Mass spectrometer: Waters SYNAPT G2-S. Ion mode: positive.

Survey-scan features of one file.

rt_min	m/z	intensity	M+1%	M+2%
0.71	243.1356	5.4e2	-	-
0.71	210.1337	4.8e2	-	-
0.71	208.1186	4.7e2	-	-
0.71	551.6301	4.3e2	-	-
0.72	124.0507	4.7e2	-	-
0.72	209.0969	3.9e2	-	-
0.74	180.1118	5.2e2	-	-
0.74	393.2070	5.0e2	-	-
0.74	141.1024	3.5e2	-	-
0.74	226.1584	3.5e2	-	-
0.74	522.5969	3.4e2	-	-
0.76	537.4463	7.0e2	-	-
0.76	142.1340	5.3e2	-	-
0.76	221.1166	4.7e2	-	-
0.76	203.1279	4.5e2	-	-
0.76	96.0679	4.4e2	-	-
0.76	88.0138	3.9e2	-	-
0.76	154.9903	3.9e2	-	-
0.78	191.1289	1.0e3	-	-
0.78	217.1197	6.1e2	-	-
0.78	232.1542	4.5e2	-	-
0.78	141.9833	4.4e2	-	-
0.79	183.1934	6.5e2	-	-
0.79	281.0504	5.9e2	-	-
0.79	146.0708	4.7e2	-	-
0.79	234.1696	4.6e2	-	-
0.79	84.0809	4.6e2	-	-
0.83	184.8854	6.3e2	-	-
0.83	133.0765	5.9e2	-	-
0.83	331.2221	5.9e2	-	-
0.85	207.1212	4.7e2	-	-
